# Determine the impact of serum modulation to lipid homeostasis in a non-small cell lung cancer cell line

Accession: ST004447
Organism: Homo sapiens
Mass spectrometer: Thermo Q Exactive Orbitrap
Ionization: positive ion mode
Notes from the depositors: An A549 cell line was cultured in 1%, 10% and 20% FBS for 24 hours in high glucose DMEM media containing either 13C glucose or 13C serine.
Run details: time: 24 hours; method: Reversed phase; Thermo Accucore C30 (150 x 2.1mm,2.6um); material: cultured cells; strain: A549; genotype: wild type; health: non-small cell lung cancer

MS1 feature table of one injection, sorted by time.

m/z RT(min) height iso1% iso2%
793.322 15.73 1.1e5 - -
852.553 15.74 1.0e5 47 -
724.506 15.76 8.2e5 40 -
687.182 15.76 3.4e5 - -
892.579 15.76 1.7e5 43 21
876.290 15.76 1.3e5 31 -
886.558 15.77 2.4e5 58 22
701.429 15.77 2.2e5 50 -
626.215 15.78 1.6e5 - -
686.182 15.79 5.8e5 - -
874.273 15.79 1.9e5 39 -
681.454 15.79 1.3e5 - -
719.568 15.79 1.2e5 49 -
919.331 15.79 1.0e5 - -
694.458 15.83 1.1e5 41 -
752.521 15.84 1.3e5 - -
649.401 15.85 3.4e5 44 -
477.466 15.87 1.1e5 40 -
733.548 15.90 1.1e5 - -
283.069 15.91 2.4e5 - -
524.540 15.94 1.9e5 39 -
496.508 15.95 4.2e5 28 -
479.482 15.96 3.9e5 29 -
791.307 15.96 3.8e5 37 -
702.504 15.96 2.7e5 39 -
691.558 15.96 2.6e5 - -
687.544 15.96 2.1e5 - -
688.548 15.97 3.5e5 69 99
774.280 15.97 1.6e5 34 -
823.296 15.97 1.6e5 33 -
819.338 15.97 1.5e5 32 -
692.562 15.98 2.6e5 - -
693.565 15.98 2.1e5 62 62
717.553 15.99 2.9e5 43 -
686.541 15.99 2.5e5 - -
750.563 15.99 1.4e5 - -
647.421 16.00 3.2e5 47 -
726.485 16.00 1.6e5 40 -
828.554 16.01 1.2e5 69 -
447.346 16.02 1.8e5 31 -
566.552 16.07 1.9e5 36 -
531.474 16.07 1.4e5 - -
549.524 16.07 1.2e5 40 -
594.581 16.07 1.2e5 41 -
526.519 16.08 2.7e5 36 -
566.456 16.08 2.3e5 - -
554.551 16.08 1.7e5 36 -
783.551 16.08 1.6e5 - -
662.511 16.08 1.3e5 - -
509.492 16.08 1.1e5 - -
780.538 16.10 2.5e5 - -
812.543 16.11 1.1e5 42 -
854.569 16.13 1.6e5 66 -
668.464 16.15 1.4e5 - -
715.536 16.16 1.2e5 - -
492.441 16.17 5.1e5 32 -
712.526 16.17 2.2e5 - -
624.592 16.20 1.4e5 35 -
596.560 16.20 1.1e5 38 -
340.357 16.21 2.4e5 24 -
878.569 16.22 1.4e5 69 -
785.560 16.22 1.3e5 - -
844.578 16.23 4.9e5 45 -
789.574 16.23 2.7e5 - -
849.534 16.23 1.2e5 - -
838.558 16.24 8.5e5 48 21
681.562 16.24 5.7e5 45 -
781.547 16.24 5.6e5 41 -
774.280 16.24 5.1e5 30 -
679.556 16.24 3.7e5 42 -
687.582 16.24 3.5e5 34 50
796.262 16.24 2.4e5 32 -
787.568 16.24 2.0e5 - -
843.513 16.24 2.0e5 50 -
788.571 16.24 1.8e5 - -
385.273 16.24 1.2e5 - -
791.307 16.25 9.5e5 25 11
697.524 16.25 8.4e5 38 10
683.569 16.25 7.3e5 38 89
819.338 16.25 3.8e5 30 -
776.296 16.25 3.6e5 33 -
798.278 16.25 1.8e5 23 -
841.568 16.25 1.8e5 35 29
786.563 16.25 1.0e5 - -
758.285 16.26 2.1e5 30 -
791.580 16.27 1.6e5 - -
821.354 16.27 1.5e5 - -
339.289 16.27 1.2e5 - -
846.585 16.27 1.0e5 - -
728.521 16.28 3.1e5 44 -
731.531 16.29 4.1e5 - -
778.537 16.29 3.5e5 50 -
713.530 16.30 1.1e5 - -
1373.824 16.33 3.5e5 80 36
701.582 16.33 3.2e5 35 51
1378.779 16.33 1.6e5 72 29
697.569 16.34 6.9e5 47 77
750.564 16.34 1.1e5 42 -
700.487 16.35 1.5e5 47 -
738.484 16.37 1.1e5 - -
544.457 16.37 1.0e5 - -
817.596 16.40 1.7e5 50 -
815.589 16.41 1.9e5 - -
829.544 16.42 1.1e5 78 -
744.259 16.43 5.0e5 61 42
516.425 16.43 2.5e5 29 -
521.381 16.43 1.2e5 - -
707.577 16.44 1.0e6 41 -
705.571 16.44 5.5e5 54 -
810.571 16.44 1.4e5 - -
731.566 16.45 1.7e5 - -
733.573 16.45 1.4e5 - -
729.559 16.45 1.2e5 65 -
781.499 16.45 1.1e5 - -
804.553 16.46 1.0e6 46 27
713.597 16.46 8.9e5 30 45
732.596 16.46 7.1e5 42 10
766.537 16.46 1.9e5 48 -
429.088 16.46 1.4e5 - -
731.611 16.46 1.2e5 - -
717.609 16.46 1.1e5 - -
723.585 16.47 5.7e5 - -
725.592 16.47 5.1e5 - -
857.578 16.47 4.6e5 47 17
727.598 16.47 3.9e5 39 57
769.546 16.47 1.2e5 - -
738.543 16.47 1.2e5 - -
798.559 16.47 1.0e5 - -
735.533 16.48 1.8e5 60 -
952.300 16.48 1.5e5 76 64
730.517 16.48 1.2e5 - -
739.546 16.49 1.4e5 48 79
734.529 16.49 1.3e5 - -
737.539 16.49 2.2e5 - -
729.512 16.50 2.8e5 - -
694.538 16.55 6.0e5 38 11
553.389 16.55 4.5e5 - -
634.479 16.55 1.4e5 42 -
883.593 16.55 1.3e5 - -
729.542 16.56 5.7e5 - -
540.503 16.56 3.2e5 39 -
767.581 16.56 2.5e5 49 -
734.499 16.56 1.5e5 49 -
757.547 16.57 9.7e5 50 24
880.584 16.57 3.6e5 54 22
763.568 16.57 3.1e5 76 109
760.558 16.57 1.9e5 - -
642.628 16.57 1.3e5 - -
576.464 16.58 2.4e5 36 -
761.561 16.58 2.3e5 - -
653.521 16.58 1.5e5 - -
650.511 16.58 1.4e5 - -
762.564 16.60 2.0e5 - -
769.588 16.60 1.2e5 - -
760.200 16.61 5.2e5 71 -
763.197 16.61 1.1e5 54 -
726.503 16.62 3.1e5 - -
750.604 16.62 1.5e5 - -
726.595 16.64 2.1e5 - -
554.392 16.64 1.4e5 - -
564.429 16.65 1.6e5 - -
724.588 16.66 2.9e5 - -
708.552 16.66 1.4e5 - -
794.554 16.66 1.0e5 - -
722.582 16.67 3.6e5 - -
366.372 16.68 5.7e5 23 -
720.553 16.68 3.9e5 38 -
340.357 16.68 3.1e5 - -
676.527 16.68 1.8e5 - -
833.578 16.69 4.7e5 - -
727.507 16.69 1.3e5 - -
700.233 16.70 2.0e5 55 39
608.464 16.70 1.7e5 36 -
569.382 16.70 1.1e5 - -
1375.839 16.71 1.3e5 85 -
798.277 16.72 2.3e5 30 -
821.353 16.72 1.4e5 - -
383.351 16.72 1.1e5 - -
776.296 16.73 3.3e5 32 -
793.323 16.73 1.2e5 - -
758.284 16.73 1.2e5 - -
819.338 16.74 1.3e5 42 -
877.634 16.75 6.5e5 47 13
774.280 16.75 3.8e5 35 -
791.306 16.75 2.8e5 30 -
796.262 16.75 2.1e5 29 -
742.538 16.75 1.4e5 37 -
854.646 16.75 1.2e5 - -
755.528 16.76 4.2e5 41 -
752.519 16.76 3.9e5 - -
837.641 16.76 1.1e5 - -
755.620 16.77 1.3e5 - -
513.536 16.77 1.2e5 - -
923.290 16.77 1.2e5 - -
749.601 16.78 2.7e5 - -
751.607 16.78 2.2e5 41 76
716.521 16.78 1.4e5 44 -
688.490 16.80 1.3e5 55 49
691.500 16.80 1.2e5 42 -
753.522 16.81 1.7e5 - -
663.417 16.82 3.7e5 39 -
859.594 16.83 4.2e5 45 26
878.565 16.83 1.3e5 - -
795.563 16.85 2.1e5 51 -
879.569 16.85 1.5e5 - -
697.585 16.86 6.2e5 38 91
695.578 16.86 4.8e5 41 -
693.571 16.86 2.6e5 53 -
701.598 16.87 3.4e5 29 40
738.506 16.88 6.4e5 45 -
741.517 16.88 3.4e5 - -
792.553 16.88 3.0e5 45 -
760.488 16.89 1.1e5 - -
707.571 16.91 2.1e5 39 -
703.558 16.92 5.8e5 61 80
699.545 16.92 5.1e5 - -
905.585 16.92 4.7e5 47 25
910.539 16.92 1.2e5 56 -
702.555 16.93 6.7e5 - -
700.548 16.93 6.7e5 - -
698.541 16.93 5.8e5 - -
722.568 16.93 2.1e5 - -
902.574 16.93 1.4e5 66 -
714.504 16.94 1.5e5 - -
628.528 16.94 1.3e5 56 -
586.437 16.96 4.9e5 37 -
822.582 16.96 2.1e5 - -
232.075 16.96 1.3e5 - -
891.300 16.98 1.9e5 - -
821.579 16.99 3.8e5 - -
818.568 16.99 3.1e5 46 -
802.534 17.01 7.3e5 - -
322.077 17.01 1.5e5 - -
250.086 17.01 1.3e5 - -
610.576 17.01 1.2e5 - -
805.544 17.02 4.5e5 - -
503.107 17.02 2.7e5 35 23
640.586 17.03 2.8e5 42 -
813.570 17.03 1.2e5 79 -
538.161 17.04 6.9e5 27 -
803.538 17.04 3.5e5 34 -
815.576 17.04 1.4e5 53 65
720.496 17.04 1.3e5 - -
717.515 17.04 1.0e5 - -
519.138 17.07 2.1e5 - -
675.588 17.08 4.0e5 46 -
513.536 17.08 2.0e5 - -
692.593 17.08 1.3e5 - -
389.111 17.09 1.7e5 - -
714.575 17.09 1.4e5 - -
281.050 17.09 1.2e5 - -
828.550 17.10 5.4e5 - -
665.530 17.10 4.8e5 - -
738.542 17.10 2.4e5 56 -
798.278 17.10 1.6e5 - -
1026.319 17.10 1.2e5 88 91
708.553 17.11 2.3e5 42 -
776.296 17.11 1.4e5 - -
673.557 17.12 1.4e5 - -
519.513 17.12 1.1e5 - -
667.537 17.12 7.5e5 41 17
672.553 17.12 1.2e5 - -
771.563 17.14 6.0e5 47 -
819.279 17.14 2.9e5 76 -
885.609 17.14 2.6e5 53 90
675.564 17.14 1.3e5 - -
677.571 17.14 1.2e5 - -
670.547 17.14 1.1e5 - -
261.087 17.15 2.7e5 - -
756.592 17.15 1.7e5 - -
666.533 17.15 1.6e5 - -
674.560 17.15 1.1e5 - -
521.529 17.16 3.1e5 - -
1194.816 17.17 5.8e5 85 36
818.278 17.17 4.0e5 - -
538.555 17.17 3.9e5 37 -
607.390 17.17 3.8e5 46 -
624.417 17.17 2.6e5 43 -
652.448 17.17 1.9e5 40 -
566.587 17.17 1.3e5 - -
708.496 17.17 1.2e5 - -
749.544 17.18 2.2e5 63 107
750.572 17.18 2.0e5 - -
738.506 17.19 1.0e6 43 -
741.516 17.19 7.6e5 41 -
760.488 17.19 1.6e5 - -
763.498 17.19 1.1e5 - -
720.544 17.20 6.6e5 - -
747.538 17.20 1.6e5 - -
748.540 17.20 1.4e5 - -
522.532 17.20 1.2e5 - -
882.601 17.21 2.0e5 67 -
608.597 17.21 2.0e5 49 -
730.576 17.22 4.3e5 - -
734.568 17.23 5.6e5 41 15
466.534 17.23 4.7e5 30 -
740.519 17.23 3.3e5 - -
596.597 17.23 1.5e5 - -
724.557 17.24 3.0e5 - -
568.565 17.24 2.9e5 36 -
688.527 17.24 1.8e5 - -
573.521 17.24 1.4e5 - -
737.579 17.24 1.3e5 - -
816.551 17.24 1.2e5 - -
693.552 17.25 3.4e5 - -
786.503 17.25 3.3e5 51 -
236.112 17.25 2.9e5 - -
789.513 17.25 2.3e5 43 -
623.503 17.25 1.2e5 - -
551.539 17.25 1.1e5 - -
638.607 17.26 1.4e5 - -
808.486 17.26 1.2e5 - -
708.511 17.27 2.0e5 47 -
770.543 17.28 1.5e5 - -
372.100 17.28 1.4e5 - -
746.559 17.29 7.0e5 - -
696.495 17.29 5.8e5 43 13
691.573 17.29 3.5e5 50 -
415.127 17.29 1.4e5 - -
699.505 17.29 1.1e5 - -
350.326 17.30 1.3e5 - -
521.503 17.30 1.2e5 - -
749.600 17.30 1.1e5 - -
666.638 17.30 1.1e5 - -
740.571 17.32 1.0e6 - -
736.556 17.32 7.7e5 - -
702.505 17.32 1.2e5 - -
744.583 17.33 6.1e5 - -
757.594 17.33 4.5e5 - -
834.217 17.33 4.4e5 - -
714.542 17.33 2.6e5 - -
781.542 17.33 2.2e5 - -
285.184 17.33 1.2e5 - -
742.577 17.34 9.1e5 - -
763.575 17.34 7.0e5 - -
752.518 17.34 6.5e5 - -
753.582 17.34 4.6e5 71 -
835.218 17.34 3.9e5 - -
778.534 17.34 3.8e5 - -
839.585 17.34 3.8e5 55 105
843.599 17.34 3.1e5 36 -
792.599 17.34 1.9e5 - -
540.503 17.34 1.7e5 - -
716.557 17.34 1.6e5 - -
528.373 17.34 1.1e5 - -
371.326 17.34 1.1e5 - -
831.559 17.35 8.7e5 37 13
771.601 17.35 7.1e5 - -
755.589 17.35 5.7e5 - -
751.577 17.35 3.2e5 - -
837.579 17.35 1.5e5 - -
630.331 17.35 1.5e5 - -
838.581 17.35 1.4e5 - -
775.615 17.35 1.2e5 - -
764.578 17.36 7.0e5 - -
798.581 17.36 6.5e5 39 -
463.130 17.36 2.0e5 - -
501.382 17.36 1.4e5 - -
695.629 17.36 1.2e5 - -
343.295 17.36 1.1e5 - -
828.548 17.37 1.1e6 - -
765.582 17.37 9.9e5 79 -
728.565 17.37 7.7e5 - -
691.546 17.37 6.1e5 - -
766.570 17.37 4.9e5 - -
726.055 17.37 4.2e5 - -
783.513 17.37 2.5e5 - -
842.595 17.37 2.1e5 - -
747.627 17.37 1.9e5 - -
694.556 17.37 1.9e5 - -
1009.825 17.37 1.7e5 - -
683.527 17.37 1.5e5 - -
1083.860 17.37 1.5e5 - -
388.393 17.37 1.3e5 - -
248.058 17.37 1.2e5 - -
845.605 17.37 1.1e5 - -
594.160 17.37 1.1e5 - -
249.133 17.37 1.0e5 - -
739.600 17.37 5.8e5 37 57
755.529 17.37 5.5e5 - -
772.605 17.37 3.3e5 - -
836.216 17.37 2.7e5 56 -
758.598 17.37 2.1e5 - -
1065.846 17.37 2.0e5 97 -
666.481 17.37 1.5e5 - -
888.440 17.37 1.5e5 - -
454.337 17.37 1.4e5 - -
541.289 17.37 1.2e5 - -
776.578 17.38 7.9e5 67 -
743.614 17.38 2.8e5 50 80
1076.836 17.38 2.1e5 154 -
795.551 17.38 1.5e5 - -
496.274 17.38 1.0e5 - -
843.619 17.39 5.7e5 - -
775.583 17.39 5.5e5 - -
842.615 17.39 3.9e5 - -
753.523 17.39 3.7e5 - -
731.665 17.39 2.5e5 - -
941.670 17.39 2.4e5 - -
830.554 17.39 2.1e5 - -
